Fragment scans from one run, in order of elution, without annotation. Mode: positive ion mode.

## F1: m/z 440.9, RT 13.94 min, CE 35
159.0|43, 305.1|10, 326.0|15, 326.9|7, 347.0|21
366.9|5, 421.2|16, 422.0|53, 422.9|100, 424.0|10
438.9|5, 440.7|12

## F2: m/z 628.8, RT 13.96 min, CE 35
424.9|36, 492.0|29, 493.0|26, 513.9|24, 514.8|22
532.0|11, 533.8|31, 534.8|83, 542.8|16, 555.5|7
565.0|8, 582.8|7, 584.9|7, 590.9|7, 591.9|12
592.7|8, 599.8|7, 608.5|8, 609.7|100, 611.0|100
611.9|6, 628.5|17

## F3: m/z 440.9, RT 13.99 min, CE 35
158.9|49, 305.0|12, 325.9|22, 327.1|4, 345.9|5
347.0|19, 369.0|4, 397.1|4, 421.0|15, 421.9|44
423.0|100, 424.0|10, 440.8|13

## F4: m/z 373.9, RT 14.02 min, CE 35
121.2|4, 159.1|7, 236.6|6, 258.2|8, 258.9|4
278.2|4, 279.1|13, 279.9|17, 327.9|13, 333.0|7
333.8|4, 335.6|6, 337.2|8, 338.1|5, 350.2|4
354.7|60, 355.8|100, 356.8|42, 358.2|4, 374.1|12

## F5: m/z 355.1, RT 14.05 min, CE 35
267.1|100, 284.8|14, 336.9|19, 339.0|6, 354.9|5

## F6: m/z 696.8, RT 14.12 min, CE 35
560.9|100, 582.8|9, 602.8|21, 678.8|17

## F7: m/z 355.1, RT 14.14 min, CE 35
267.0|100, 284.9|10, 336.8|18, 339.0|4

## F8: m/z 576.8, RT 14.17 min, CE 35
440.3|4, 441.1|16, 462.0|11, 462.8|40, 480.6|5
481.8|9, 482.8|42, 500.9|7, 530.7|5, 540.9|12
546.4|5, 557.9|29, 558.8|100, 559.8|24, 576.9|4

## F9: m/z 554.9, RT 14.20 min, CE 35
418.3|13, 418.9|18, 425.0|4, 439.9|7, 440.9|30
459.0|4, 459.8|11, 460.8|71, 477.7|8, 493.0|5
510.9|5, 518.8|12, 534.9|9, 535.9|34, 536.8|100
537.7|24, 554.8|19

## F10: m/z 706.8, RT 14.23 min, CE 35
499.0|5, 569.9|11, 570.8|27, 591.8|6, 592.9|100
610.6|7, 612.8|43, 620.9|7, 630.6|6, 649.7|5
661.9|5, 668.8|5, 687.9|13, 688.7|43, 706.7|10

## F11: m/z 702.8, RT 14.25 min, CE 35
430.9|6, 566.1|11, 566.8|100, 588.9|27, 608.2|13
608.9|48, 626.6|12, 666.6|9, 683.8|22, 684.7|50
685.7|5, 702.6|8

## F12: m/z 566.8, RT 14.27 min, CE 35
430.9|100, 452.1|8, 453.0|20, 472.8|35, 546.7|4
547.9|12, 548.9|66, 550.0|7, 566.6|8

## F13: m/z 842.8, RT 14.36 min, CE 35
559.9|12, 560.9|66, 576.7|8, 692.5|5, 705.7|35
706.8|54, 710.7|6, 727.7|33, 728.8|100, 745.9|5
746.7|9, 748.0|10, 748.8|19, 778.7|5, 796.8|6
806.2|10, 819.2|5, 822.8|5, 823.8|43, 824.7|84
825.5|9, 842.7|17

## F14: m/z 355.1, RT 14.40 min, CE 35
266.9|100, 284.9|12, 336.8|17, 339.1|7

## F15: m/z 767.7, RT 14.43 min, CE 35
494.8|8, 560.9|21, 578.8|6, 630.5|53, 631.3|33
631.9|39, 649.8|11, 652.1|9, 652.8|59, 653.9|45
671.4|22, 672.7|19, 673.7|38, 690.5|8, 720.8|10
721.9|6, 731.8|14, 746.7|6, 748.7|91, 749.7|100
750.7|12, 767.7|16

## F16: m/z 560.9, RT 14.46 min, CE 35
159.0|11, 424.1|8, 425.0|31, 446.2|10, 447.0|14
464.5|4, 466.2|10, 466.9|55, 467.7|6, 524.7|4
541.5|10, 542.7|100, 543.7|15, 560.7|14

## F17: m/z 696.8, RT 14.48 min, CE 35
560.7|100, 583.0|7, 602.7|23, 678.7|15

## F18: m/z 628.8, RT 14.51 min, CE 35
425.0|54, 491.4|6, 492.1|19, 493.0|18, 513.4|6
514.0|26, 515.0|29, 532.9|9, 533.8|27, 534.8|79
542.8|11, 552.5|9, 564.9|11, 570.8|5, 583.3|6
591.9|7, 593.1|14, 609.2|19, 609.9|100, 610.8|53
616.7|8, 628.5|18

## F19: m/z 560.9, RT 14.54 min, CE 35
158.9|7, 424.8|30, 446.9|22, 458.7|4, 465.1|6
466.4|28, 467.0|43, 483.0|4, 484.2|7, 485.0|5
523.2|4, 524.9|10, 540.8|8, 542.0|21, 542.8|100
543.9|9, 560.9|14

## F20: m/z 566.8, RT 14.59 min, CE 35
430.9|100, 452.9|15, 472.8|31, 548.1|20, 548.8|35
549.8|4, 566.7|7

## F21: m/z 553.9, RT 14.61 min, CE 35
417.0|14, 417.9|9, 425.1|5, 439.0|9, 439.9|10
458.8|23, 459.9|19, 477.6|5, 481.9|5, 507.8|4
509.8|7, 517.1|7, 518.1|5, 534.8|40, 535.8|100
536.9|24, 553.9|10

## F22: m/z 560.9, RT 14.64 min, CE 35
158.9|12, 424.3|13, 425.1|41, 446.1|11, 446.9|29
465.0|5, 466.8|94, 467.7|5, 484.5|5, 489.1|5
516.0|4, 522.8|6, 525.0|11, 541.0|6, 542.2|56
543.0|100, 544.0|7, 550.9|5, 561.0|9

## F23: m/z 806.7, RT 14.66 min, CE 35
544.7|5, 669.2|9, 670.0|31, 670.9|76, 691.7|50
692.6|86, 710.3|12, 711.9|12, 712.8|59, 721.1|8
742.9|6, 752.7|15, 759.0|6, 759.8|10, 760.6|14
770.2|6, 770.9|11, 786.9|8, 788.0|73, 788.8|100
789.6|16, 806.7|26

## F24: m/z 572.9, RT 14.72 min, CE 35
436.9|39, 458.9|29, 479.0|21, 487.9|5, 536.8|8
554.8|100, 555.8|15, 572.9|9

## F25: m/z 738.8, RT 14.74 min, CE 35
425.1|7, 579.5|5, 601.4|12, 602.1|14, 602.8|37
620.4|5, 623.7|32, 624.8|38, 642.8|8, 644.0|16
644.9|41, 662.5|7, 664.1|6, 675.7|12, 692.7|8
695.0|9, 698.0|5, 702.9|11, 719.7|31, 720.7|100
721.4|18, 738.7|20

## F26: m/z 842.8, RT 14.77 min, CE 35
559.9|8, 560.8|74, 638.5|5, 705.8|31, 706.8|60
709.9|6, 710.9|6, 724.3|7, 727.7|30, 728.8|80
745.7|5, 746.8|17, 747.9|14, 748.9|36, 756.6|5
779.0|8, 795.9|13, 797.8|5, 806.8|12, 823.6|28
824.7|100, 842.5|13

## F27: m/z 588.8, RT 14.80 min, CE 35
451.8|7, 452.9|29, 474.3|6, 475.0|23, 492.6|6
494.9|42, 547.5|5, 550.9|8, 552.3|10, 553.1|9
568.7|4, 570.1|23, 570.8|100, 571.9|15, 588.7|20

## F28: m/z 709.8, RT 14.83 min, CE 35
436.8|9, 572.8|72, 573.7|65, 577.9|5, 578.7|5
591.8|7, 594.9|37, 595.7|100, 613.8|23, 615.0|32
615.9|50, 628.7|6, 633.2|4, 633.9|9, 664.7|4
671.6|4, 674.0|15, 689.2|6, 690.8|30, 691.8|78
692.7|9, 709.8|20

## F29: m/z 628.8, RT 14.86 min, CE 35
424.2|8, 425.0|40, 491.9|19, 492.9|24, 513.9|36
515.0|29, 533.8|35, 534.9|72, 543.0|7, 544.1|11
564.5|8, 565.7|8, 583.2|13, 584.1|11, 590.1|8
591.8|9, 592.8|10, 608.0|9, 609.2|26, 609.8|100
610.8|52, 612.0|22

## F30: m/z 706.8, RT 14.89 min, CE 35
499.0|6, 569.9|22, 571.0|41, 591.2|5, 592.4|44
593.1|100, 610.5|8, 612.2|23, 612.9|54, 621.3|9
630.1|11, 630.7|8, 670.8|8, 686.9|13, 688.0|11
688.7|65, 689.6|8, 706.8|9

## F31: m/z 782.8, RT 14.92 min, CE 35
576.9|11, 578.9|9, 645.8|100, 646.8|45, 667.9|82
669.0|45, 685.6|13, 687.7|13, 688.8|35, 696.2|12
696.9|22, 706.8|7, 719.5|7, 736.1|10, 736.8|7
739.2|8, 746.8|8, 763.2|13, 764.1|41, 764.8|55
765.8|11, 782.7|11

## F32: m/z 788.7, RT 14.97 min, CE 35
515.8|9, 631.1|6, 651.2|13, 651.9|46, 652.8|55
656.9|6, 673.7|84, 674.8|100, 691.8|32, 692.9|22
693.8|10, 694.7|44, 703.9|6, 742.2|11, 742.9|13
750.9|6, 752.7|12, 767.9|7, 769.7|58, 770.7|94
771.8|24, 788.6|6

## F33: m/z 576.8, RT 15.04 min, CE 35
440.1|8, 440.8|20, 462.1|15, 463.0|40, 480.1|5
480.7|11, 482.0|8, 482.9|50, 496.7|4, 500.1|9
500.8|4, 518.7|5, 533.0|12, 541.0|13, 556.9|7
558.1|54, 558.8|100, 559.8|25, 576.7|26

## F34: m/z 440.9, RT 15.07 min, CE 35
159.0|65, 305.0|9, 325.9|27, 343.8|4, 346.2|15
347.0|19, 394.6|6, 395.9|5, 396.8|6, 399.0|7
419.9|5, 421.2|13, 421.9|68, 422.8|100, 423.7|16
440.9|10

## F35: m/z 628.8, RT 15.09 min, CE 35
424.9|62, 492.0|21, 492.9|27, 513.9|45, 514.8|24
531.8|10, 533.0|7, 533.7|20, 534.8|74, 535.7|7
540.6|5, 542.8|5, 584.6|6, 591.0|6, 592.0|18
592.7|11, 604.4|6, 609.8|100, 610.8|94, 611.7|12
615.8|9, 628.7|9

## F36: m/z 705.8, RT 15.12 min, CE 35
568.9|23, 569.9|34, 573.8|6, 590.9|49, 591.8|39
607.5|7, 609.6|18, 610.9|12, 611.8|38, 622.6|7
629.1|11, 635.2|7, 641.9|6, 659.8|13, 661.9|10
669.2|7, 670.0|5, 678.8|7, 686.2|5, 686.9|46
687.8|100, 705.6|18

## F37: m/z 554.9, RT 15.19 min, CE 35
417.9|7, 419.1|10, 424.9|10, 440.0|7, 440.9|17
460.9|52, 477.8|4, 478.6|5, 509.9|5, 516.9|4
518.9|7, 533.1|5, 534.9|7, 536.0|17, 536.9|100
538.0|12, 555.1|7

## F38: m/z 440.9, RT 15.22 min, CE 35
159.0|59, 305.0|14, 325.9|13, 326.9|8, 343.7|6
345.8|6, 347.0|17, 397.1|6, 403.9|7, 405.0|4
420.7|6, 421.9|69, 422.9|100, 423.9|9, 440.8|9

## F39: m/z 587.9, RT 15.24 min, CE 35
451.2|10, 452.0|17, 472.9|6, 473.8|25, 491.5|8
492.9|23, 493.8|24, 511.2|4, 511.9|4, 515.8|5
524.3|5, 543.7|4, 551.4|14, 552.1|4, 567.9|11
569.0|21, 569.8|100, 570.9|59, 588.1|24

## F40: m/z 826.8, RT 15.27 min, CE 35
554.8|6, 560.9|6, 689.9|25, 690.9|100, 708.1|6
711.8|29, 712.8|63, 729.6|8, 730.6|4, 732.8|45
750.3|8, 779.9|4, 780.9|5, 782.2|5, 790.6|6
806.6|6, 807.8|12, 808.7|63, 809.7|7, 827.1|5

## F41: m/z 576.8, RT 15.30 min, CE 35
431.0|7, 440.0|13, 440.8|16, 462.0|11, 463.0|38
480.0|6, 480.9|6, 482.0|17, 482.9|49, 491.5|5
500.6|10, 517.5|7, 530.9|8, 532.1|7, 532.9|7
538.8|5, 540.8|20, 556.6|7, 558.1|38, 558.8|100
559.8|22, 576.6|30

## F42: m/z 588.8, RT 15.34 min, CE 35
452.2|7, 452.9|18, 474.0|6, 474.9|17, 494.0|7
494.9|31, 552.1|5, 552.8|8, 569.1|5, 570.1|22
571.0|100, 588.6|14

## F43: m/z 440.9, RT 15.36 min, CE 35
159.0|38, 303.9|5, 304.9|6, 326.0|13, 326.9|11
347.0|24, 397.0|8, 399.9|5, 404.7|6, 421.9|71
422.9|100, 423.8|11, 440.7|10

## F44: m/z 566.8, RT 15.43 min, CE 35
430.2|15, 431.0|100, 452.0|6, 452.9|23, 472.3|12
473.0|48, 490.3|7, 531.0|4, 547.9|11, 548.9|77
549.9|11, 566.8|11

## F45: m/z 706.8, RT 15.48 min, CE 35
569.8|14, 571.0|27, 574.7|4, 592.1|30, 592.9|100
610.6|11, 612.2|13, 612.9|39, 630.1|13, 630.8|8
660.8|4, 662.6|5, 670.3|8, 671.0|10, 687.1|7
688.1|32, 688.8|61, 689.7|8, 706.6|10

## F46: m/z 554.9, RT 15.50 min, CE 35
418.8|11, 429.0|4, 440.0|10, 441.0|21, 458.8|7
460.0|10, 460.9|58, 478.7|16, 508.0|4, 511.0|6
517.8|6, 518.9|9, 534.7|10, 535.9|23, 536.8|100
537.8|25, 545.7|4, 554.8|14

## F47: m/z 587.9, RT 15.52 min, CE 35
451.0|11, 451.9|11, 472.8|7, 473.8|20, 491.8|16
492.9|28, 493.9|33, 527.1|6, 527.8|4, 541.8|4
543.4|8, 544.1|9, 549.9|5, 551.8|18, 560.1|6
567.8|10, 569.1|21, 569.9|100, 570.9|84, 587.6|25

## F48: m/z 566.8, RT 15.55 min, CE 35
430.7|100, 451.7|4, 452.9|18, 472.4|10, 473.0|34
490.2|4, 530.9|5, 547.9|13, 548.8|55, 549.8|9

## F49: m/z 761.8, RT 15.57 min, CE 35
557.1|11, 625.0|38, 625.8|24, 628.9|5, 646.5|53
647.1|16, 647.8|76, 665.4|18, 666.4|13, 667.7|30
698.9|12, 707.5|6, 715.0|17, 715.8|5, 717.8|19
724.7|13, 725.9|25, 742.2|14, 743.0|95, 743.9|100
744.7|9, 761.8|9

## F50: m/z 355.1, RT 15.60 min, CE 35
267.1|100, 285.1|9, 336.9|21

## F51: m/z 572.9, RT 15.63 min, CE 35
436.3|13, 437.0|32, 457.8|7, 458.9|32, 478.2|7
478.9|33, 496.5|5, 529.0|7, 536.8|18, 552.9|4
554.8|100, 555.8|19, 572.9|25

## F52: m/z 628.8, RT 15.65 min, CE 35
424.9|49, 491.9|23, 492.9|26, 513.6|26, 514.7|36
533.9|23, 534.9|83, 542.7|5, 543.7|6, 552.5|14
564.9|13, 582.8|7, 584.2|5, 587.0|8, 590.9|5
592.0|10, 592.9|11, 599.9|5, 609.7|100, 610.7|73
611.8|18, 628.8|16

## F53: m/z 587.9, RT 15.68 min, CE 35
450.9|8, 452.0|20, 473.9|32, 492.0|14, 493.0|28
494.0|29, 511.7|5, 543.9|7, 549.9|7, 551.9|11
567.1|6, 568.8|30, 569.8|100, 570.7|67, 587.8|38

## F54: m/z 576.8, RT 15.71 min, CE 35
440.0|11, 441.1|8, 458.9|4, 461.9|17, 463.0|47
480.8|14, 482.0|14, 482.9|32, 484.0|7, 500.6|11
532.7|7, 535.8|5, 540.6|7, 541.2|12, 546.4|5
553.4|5, 556.0|7, 556.9|8, 558.1|52, 558.9|100
559.8|12, 576.9|14

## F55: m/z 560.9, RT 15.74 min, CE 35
158.9|9, 424.0|7, 425.0|23, 431.0|4, 445.7|7
446.9|18, 464.6|4, 466.8|65, 484.4|8, 522.7|4
524.9|12, 540.6|6, 541.6|11, 542.7|100, 543.7|11
560.8|15

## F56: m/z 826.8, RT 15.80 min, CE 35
544.9|18, 561.1|6, 690.2|54, 691.0|100, 696.7|8
708.0|8, 711.9|23, 712.7|60, 729.7|4, 730.8|10
732.7|54, 733.6|5, 749.7|6, 750.5|5, 780.4|14
782.8|10, 790.6|9, 806.7|14, 808.0|42, 808.7|65
809.7|9, 826.8|10

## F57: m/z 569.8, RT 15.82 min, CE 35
432.8|19, 434.0|18, 437.7|6, 454.9|57, 455.9|26
472.3|11, 473.0|11, 474.9|16, 475.9|25, 477.0|4
524.8|4, 526.1|5, 531.9|4, 533.2|5, 533.8|14
549.4|9, 550.9|75, 551.8|100, 552.6|18, 569.7|23

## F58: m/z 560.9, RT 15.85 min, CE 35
158.9|12, 174.9|4, 424.3|9, 425.0|31, 446.0|8
446.8|28, 464.7|7, 466.0|10, 466.9|84, 481.1|4
484.8|7, 502.9|5, 514.6|6, 516.2|5, 524.7|14
529.2|4, 540.9|9, 542.1|31, 542.9|100, 543.7|17
551.4|11, 560.6|13

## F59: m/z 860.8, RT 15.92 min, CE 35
566.8|9, 588.6|11, 667.0|8, 701.9|6, 723.7|23
724.6|36, 745.8|64, 746.8|69, 764.5|14, 766.1|11
767.0|25, 770.1|7, 775.7|6, 814.5|11, 822.1|8
824.4|12, 831.3|10, 840.2|7, 841.6|27, 842.7|100
843.6|16, 860.6|8

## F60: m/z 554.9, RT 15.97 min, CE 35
419.0|20, 440.2|8, 441.0|17, 458.4|5, 460.7|70
478.6|19, 494.0|4, 497.2|5, 508.7|5, 510.1|5
516.8|6, 518.9|8, 534.7|5, 535.8|23, 536.8|100
537.8|13, 554.8|15

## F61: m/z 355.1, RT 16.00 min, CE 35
267.0|100, 285.0|9, 336.8|27, 339.1|5

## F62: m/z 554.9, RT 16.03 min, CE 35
418.0|7, 419.0|22, 425.0|14, 440.7|43, 458.9|8
460.1|12, 460.8|96, 461.8|5, 477.7|5, 478.6|11
481.8|6, 496.2|5, 510.5|11, 513.6|5, 518.4|13
519.1|13, 524.7|7, 535.1|16, 536.3|60, 536.9|100
537.8|32, 554.8|11

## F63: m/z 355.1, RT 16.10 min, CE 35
267.0|100, 285.1|9, 336.9|23, 339.1|5

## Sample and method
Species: Homo sapiens
Acquired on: Thermo LTQ XL
Method: gel loaded with 175ug_Peptide
Treatment: exercise on treadmill
Fraction: gel slice 12
Material: sweat
Sample: chromatography: Reversed phase; Easy-Spray PepMap 50µm x 150µm, 100Å, 2µm
Project: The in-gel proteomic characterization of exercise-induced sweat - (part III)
